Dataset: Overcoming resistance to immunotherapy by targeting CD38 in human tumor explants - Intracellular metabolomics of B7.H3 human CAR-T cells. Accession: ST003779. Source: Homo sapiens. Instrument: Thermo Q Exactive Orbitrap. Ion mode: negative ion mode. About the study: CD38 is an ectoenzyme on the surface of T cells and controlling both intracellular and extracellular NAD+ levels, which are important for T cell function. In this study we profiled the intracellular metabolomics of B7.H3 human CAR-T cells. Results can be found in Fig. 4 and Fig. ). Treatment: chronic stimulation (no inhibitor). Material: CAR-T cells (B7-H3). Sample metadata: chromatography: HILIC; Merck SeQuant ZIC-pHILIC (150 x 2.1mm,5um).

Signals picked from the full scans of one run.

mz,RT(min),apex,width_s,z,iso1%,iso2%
107.036,3.47,4.3e6,5,-,-,-
132.057,3.47,2.7e6,4,-,-,-
131.036,3.47,2.4e6,5,-,-,-
145.052,3.47,2.4e6,4,-,-,-
148.051,3.47,2.0e6,4,-,-,-
122.036,3.47,1.8e6,4,-,-,-
121.052,3.47,1.7e6,4,-,-,-
163.062,3.47,1.6e6,4,-,-,-
134.036,3.47,1.6e6,4,-,-,-
133.052,3.47,1.5e6,4,-,-,-
118.041,3.47,1.5e6,4,-,-,-
183.066,3.49,4.3e6,12,1,10,-
109.040,3.49,2.3e6,6,-,-,-
124.991,3.49,2.1e6,12,-,-,-
193.061,3.52,2.4e6,29,1,10,-
229.035,3.74,5.0e6,24,1,10,-
211.072,3.76,5.0e6,17,1,10,3
107.036,3.78,4.2e6,5,-,-,-
106.041,3.78,3.8e6,5,-,-,-
111.008,3.78,3.6e6,12,1,6,-
132.056,3.78,2.3e6,5,-,-,-
145.052,3.78,1.8e6,5,-,-,-
145.014,3.78,1.8e6,33,1,6,-
232.924,3.78,1.7e6,5,-,-,-
131.036,3.78,1.6e6,5,-,-,-
129.019,3.80,2.5e7,12,1,6,1
101.024,3.80,3.4e6,12,1,5,-
99.009,3.84,3.0e6,12,1,4,-
106.041,3.89,1.8e6,6,-,-,-
169.062,4.07,3.0e6,32,1,9,-
127.003,4.07,2.3e6,20,1,6,-
245.030,4.09,2.6e6,21,1,11,-
229.082,4.09,1.9e6,32,1,11,-
230.066,4.13,1.6e6,16,1,11,-
153.067,4.16,1.3e7,31,1,8,-
511.131,4.16,3.2e6,23,1,24,4
123.056,4.18,2.2e7,31,1,7,-
94.980,4.18,2.1e7,56,-,-,-
255.062,4.18,1.0e7,32,1,11,2
135.056,4.18,6.8e6,21,1,8,-
121.040,4.18,4.7e6,32,1,6,-
183.077,4.18,2.4e6,35,1,10,-
135.056,4.28,7.1e6,19,-,-,-
147.030,4.28,3.3e6,16,1,8,-
111.008,4.28,3.2e6,21,1,6,-
128.035,4.30,3.7e6,28,-,-,-
154.998,4.30,2.7e6,19,1,6,-
75.009,4.30,2.1e6,20,-,-,-
394.965,4.45,1.7e6,31,-,-,-
94.980,4.55,2.0e7,35,-,-,-
543.109,4.55,5.4e6,14,1,26,6
509.077,4.61,4.2e6,22,1,20,6
73.029,4.61,2.9e6,28,1,4,-
175.024,4.63,2.8e7,23,1,7,1
287.040,4.63,1.9e7,23,1,13,2
115.003,4.63,2.7e6,24,1,5,-
151.003,4.63,2.0e6,22,1,9,-
169.014,4.63,1.6e6,23,1,8,-
309.022,4.63,1.5e6,20,1,13,-
243.050,4.65,6.2e6,23,1,12,2
227.019,4.65,2.8e6,23,1,9,-
76.970,4.65,1.7e6,313,-,-,-
129.019,4.67,8.0e6,22,1,5,-
107.036,4.67,4.7e6,5,-,-,-
106.041,4.67,3.4e6,5,-,-,-
145.052,4.67,2.1e6,5,-,-,-
132.056,4.67,1.9e6,3,-,-,-
121.052,4.67,1.6e6,5,-,-,-
477.052,4.69,1.9e6,23,1,18,-
110.975,4.70,3.2e6,16,-,-,-
399.024,4.70,2.8e6,14,1,14,4
106.041,4.82,3.0e6,5,-,-,-
174.099,4.88,2.1e7,16,-,-,-
164.071,4.88,2.3e6,15,1,10,-
166.054,4.88,2.0e6,184,-,-,-
173.095,4.90,1.6e6,16,-,-,-
106.041,5.11,4.5e6,6,-,-,-
107.036,5.11,4.0e6,6,-,-,-
132.057,5.11,2.1e6,6,-,-,-
145.052,5.11,1.8e6,6,-,-,-
131.036,5.11,1.7e6,5,-,-,-
94.980,5.17,1.9e7,31,-,-,-
413.083,5.19,4.4e6,35,1,18,4
166.054,5.21,1.9e6,9,-,-,-
146.046,5.29,4.0e6,58,-,-,-
107.036,5.29,3.7e6,5,-,-,-
106.041,5.29,2.9e6,5,-,-,-
200.056,5.29,2.5e6,17,1,11,-
110.024,5.29,1.8e6,53,1,5,-
132.056,5.29,1.8e6,5,-,-,-
145.052,5.29,1.7e6,5,-,-,-
121.052,5.29,1.5e6,5,-,-,-
128.035,5.38,5.0e6,37,-,-,-
229.083,5.38,3.6e6,26,1,10,-
259.045,5.38,3.2e6,40,-,-,-
171.077,5.38,2.8e6,16,1,10,-
107.036,5.40,6.3e6,5,-,-,-
106.041,5.40,6.1e6,5,-,-,-
145.052,5.40,3.1e6,5,-,-,-
132.056,5.40,3.0e6,5,-,-,-
131.036,5.40,2.5e6,5,-,-,-
121.052,5.40,2.5e6,5,-,-,-
148.051,5.40,2.1e6,5,-,-,-
122.036,5.40,1.9e6,5,-,-,-
163.062,5.40,1.8e6,5,-,-,-
134.036,5.40,1.7e6,5,-,-,-
171.067,5.40,1.7e6,5,-,-,-
118.041,5.40,1.6e6,5,-,-,-
133.052,5.40,1.5e6,5,-,-,-
302.056,5.42,1.5e6,10,-,-,-
303.052,5.44,6.8e6,10,1,12,-
251.003,5.44,3.3e6,14,1,5,4
302.068,5.44,2.1e6,14,1,13,-
147.030,5.46,1.9e7,14,1,6,1
359.062,5.46,3.1e6,35,1,16,4
137.104,5.50,1.6e7,17,-,-,-
107.036,5.50,1.2e7,5,-,-,-
106.041,5.50,8.9e6,5,-,-,-
130.087,5.50,6.1e6,16,1,7,-
145.052,5.50,5.9e6,5,-,-,-
128.035,5.50,5.0e6,27,-,-,-
132.056,5.50,5.0e6,5,-,-,-
121.052,5.50,4.6e6,5,-,-,-
163.062,5.50,3.6e6,5,-,-,-
131.036,5.50,3.2e6,5,-,-,-
148.051,5.50,2.8e6,5,-,-,-
135.056,5.50,2.8e6,5,-,-,-
122.036,5.50,2.6e6,5,-,-,-
109.040,5.50,2.6e6,5,-,-,-
171.067,5.50,2.4e6,5,-,-,-
133.052,5.50,2.2e6,5,-,-,-
136.051,5.50,2.2e6,5,-,-,-
175.062,5.50,2.1e6,5,-,-,-
134.036,5.50,2.0e6,5,-,-,-
159.067,5.50,1.9e6,6,-,-,-
157.052,5.50,1.9e6,5,-,-,-
118.041,5.50,1.9e6,5,-,-,-
232.924,5.50,1.7e6,5,-,-,-
100.985,5.50,1.5e6,355,-,-,-
94.980,5.60,1.9e7,7,-,-,-
107.036,5.60,6.3e6,5,-,-,-
106.041,5.60,5.6e6,5,-,-,-
172.958,5.60,3.9e6,5,-,-,-
132.056,5.60,3.4e6,5,-,-,-
89.024,5.60,3.3e6,63,-,-,-
145.052,5.60,3.1e6,5,-,-,-
121.052,5.60,2.5e6,5,-,-,-
109.040,5.60,2.5e6,5,-,-,-
166.054,5.60,2.3e6,19,-,-,-
148.051,5.60,2.2e6,5,-,-,-
163.062,5.60,2.2e6,5,-,-,-
232.924,5.60,2.2e6,5,-,-,-
122.036,5.60,2.1e6,5,-,-,-
131.036,5.60,2.0e6,5,-,-,-
136.051,5.60,1.7e6,5,-,-,-
134.036,5.60,1.6e6,5,-,-,-
171.067,5.60,1.6e6,5,-,-,-
94.980,5.63,1.8e7,7,-,-,-
94.980,5.71,1.5e7,6,-,-,-
94.980,5.81,1.2e7,8,-,-,-
245.030,5.83,3.1e6,37,-,-,-
305.051,5.85,1.2e7,51,1,12,-
137.104,5.97,9.7e6,19,-,-,-
337.041,6.20,2.3e6,32,1,13,-
145.014,6.22,3.7e6,44,1,6,-
191.019,6.30,4.0e6,33,1,7,2
147.030,6.30,2.0e6,33,-,-,-
142.998,6.30,1.8e6,28,1,6,-
233.030,6.32,1.9e6,37,1,9,-
154.057,6.36,2.8e6,21,-,-,-
128.035,6.43,1.8e6,18,-,-,-
128.035,6.75,1.6e6,7,-,-,-
365.036,6.77,6.4e6,39,1,14,-
141.017,6.88,2.2e6,33,1,5,-
171.077,6.96,2.9e6,9,1,8,-
128.035,6.98,3.0e7,7,1,5,1
87.009,6.98,4.3e6,3,1,4,-
323.062,6.98,2.6e6,9,1,12,4
447.089,6.98,2.2e6,6,1,18,-
173.009,7.00,9.4e7,15,1,7,1
147.030,7.00,2.4e7,7,1,6,1
153.067,7.00,1.5e7,7,1,8,-
111.008,7.00,9.2e6,12,1,5,-
150.067,7.00,5.4e6,8,1,8,-
152.083,7.00,4.6e6,8,1,8,-
273.072,7.00,4.1e6,7,1,12,3
135.056,7.00,3.6e6,7,1,8,-
109.040,7.00,2.7e6,7,1,6,-
231.050,7.00,2.6e6,14,1,12,-
151.051,7.00,2.2e6,8,1,8,-
201.040,7.00,1.7e6,12,1,8,-
123.056,7.00,1.7e6,8,1,7,-
246.061,7.00,1.7e6,7,1,11,-
183.077,7.00,1.7e6,8,1,10,-
201.088,7.00,1.6e6,8,-,-,-
165.067,7.02,7.5e6,8,1,9,-
101.024,7.02,3.5e6,13,1,5,-
291.035,7.02,2.6e6,14,1,11,-
119.035,7.02,2.5e6,9,1,7,12
187.024,7.04,3.1e6,8,1,6,-
